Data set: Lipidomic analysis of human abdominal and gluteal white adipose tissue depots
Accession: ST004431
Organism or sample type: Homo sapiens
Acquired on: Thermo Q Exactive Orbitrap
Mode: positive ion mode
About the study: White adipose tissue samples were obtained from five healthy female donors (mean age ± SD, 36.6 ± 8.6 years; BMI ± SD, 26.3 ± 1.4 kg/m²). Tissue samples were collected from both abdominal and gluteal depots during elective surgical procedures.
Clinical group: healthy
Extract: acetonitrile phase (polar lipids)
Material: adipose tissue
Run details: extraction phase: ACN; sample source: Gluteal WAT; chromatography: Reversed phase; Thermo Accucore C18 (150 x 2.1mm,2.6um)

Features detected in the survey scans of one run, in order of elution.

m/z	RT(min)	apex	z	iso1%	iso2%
352.2464	10.58	1.3e5	-	-	-
531.4423	10.58	1.1e5	-	-	-
454.2925	10.58	1.1e5	-	-	-
634.8780	10.58	1.0e5	-	-	-
425.1353	10.58	9.4e4	-	-	-
739.5747	10.62	3.6e5	-	-	-
884.5747	10.62	2.2e5	1	59	-
294.2409	10.62	1.2e5	-	-	-
556.5310	10.62	1.1e5	-	-	-
442.3015	10.62	1.0e5	-	-	-
394.3017	10.62	9.9e4	-	-	-
858.5592	10.67	4.2e5	1	60	-
768.6634	10.67	2.8e5	-	-	-
642.5324	10.67	1.0e5	-	-	-
420.3196	10.67	8.7e4	-	-	-
600.5211	10.71	4.7e5	1	42	-
561.4499	10.71	3.9e5	1	34	-
862.4925	10.71	2.9e5	1	54	-
714.5389	10.71	2.3e5	-	-	-
511.4731	10.71	2.0e5	-	-	-
820.5819	10.71	1.7e5	-	-	-
637.9710	10.71	1.6e5	-	-	-
950.8022	10.71	1.3e5	-	-	-
535.4339	10.71	1.2e5	-	-	-
370.1289	10.71	1.1e5	-	-	-
674.4114	10.71	9.9e4	-	-	-
377.3263	10.71	8.9e4	-	-	-
605.5512	10.75	5.3e5	1	53	-
593.4193	10.75	3.5e5	-	-	-
583.5112	10.75	3.1e5	-	-	-
897.6272	10.75	3.1e5	-	-	-
638.6103	10.75	2.9e5	-	-	-
582.5108	10.75	2.8e5	-	-	-
904.4672	10.75	2.8e5	-	-	-
762.5433	10.75	2.6e5	1	46	-
383.3161	10.75	2.6e5	-	-	-
502.2937	10.75	2.2e5	-	-	-
753.4246	10.75	2.2e5	-	-	-
742.6654	10.75	2.1e5	-	-	-
850.5385	10.75	1.8e5	-	-	-
304.1547	10.75	1.1e5	-	-	-
388.3424	10.75	1.1e5	-	-	-
731.4934	10.80	5.7e5	1	49	-
721.5083	10.80	5.7e5	-	-	-
607.3918	10.80	5.6e5	-	-	-
856.5068	10.80	4.4e5	1	46	-
668.6197	10.80	3.8e5	-	-	-
1040.6960	10.80	2.3e5	-	-	-
853.4683	10.80	2.0e5	-	-	-
528.4996	10.80	2.0e5	-	-	-
1075.7117	10.80	1.9e5	-	-	-
900.5310	10.80	1.9e5	1	71	-
806.6062	10.80	1.8e5	-	-	-
826.4511	10.80	1.4e5	-	-	-
285.2064	10.80	1.3e5	-	-	-
502.3749	10.80	1.1e5	-	-	-
265.1801	10.80	7.6e4	-	-	-
856.5836	10.84	3.1e5	-	-	-
924.4944	10.84	2.5e5	-	-	-
273.2624	10.84	1.3e5	-	-	-
313.2374	10.84	1.1e5	-	-	-
252.1890	10.84	1.0e5	-	-	-
547.4732	10.89	2.1e5	-	-	-
564.5002	10.89	1.7e5	-	-	-
343.1318	10.89	1.1e5	-	-	-
587.4658	10.93	3.7e5	-	-	-
533.4552	10.93	3.5e5	1	35	-
447.9046	10.93	1.5e5	-	-	-
358.2016	10.93	1.4e5	-	-	-
368.8833	10.93	1.3e5	-	-	-
464.3746	10.93	1.1e5	-	-	-
770.5119	10.98	4.9e5	1	50	-
613.4815	10.98	4.4e5	-	-	-
614.4848	10.98	3.8e5	1	28	-
608.5258	10.98	3.5e5	1	36	-
550.4170	10.98	1.3e5	-	-	-
469.3300	10.98	1.3e5	-	-	-
352.2464	10.98	1.0e5	-	-	-
358.3683	10.98	8.6e4	-	-	-
834.5593	11.02	2.6e5	-	-	-
824.6175	11.02	1.3e5	-	-	-
416.3739	11.02	1.2e5	-	-	-
812.4794	11.07	4.2e5	-	-	-
730.5390	11.07	3.1e5	1	49	-
880.4660	11.07	2.0e5	-	-	-
559.5092	11.07	1.8e5	-	-	-
862.6315	11.07	1.6e5	-	-	-
277.1286	11.07	1.2e5	-	-	-
328.0816	11.07	1.1e5	-	-	-
893.5632	11.11	4.2e5	-	-	-
790.6121	11.11	3.5e5	-	-	-
787.5278	11.11	3.3e5	-	-	-
787.0693	11.11	3.0e5	1	67	-
878.5798	11.11	2.9e5	-	-	-
341.3058	11.11	1.7e5	-	-	-
800.0789	11.11	1.6e5	-	-	-
774.0659	11.11	1.4e5	-	-	-
550.2182	11.16	5.5e5	1	50	24
793.5566	11.16	4.7e5	-	-	-
820.5824	11.16	3.8e5	2	86	-
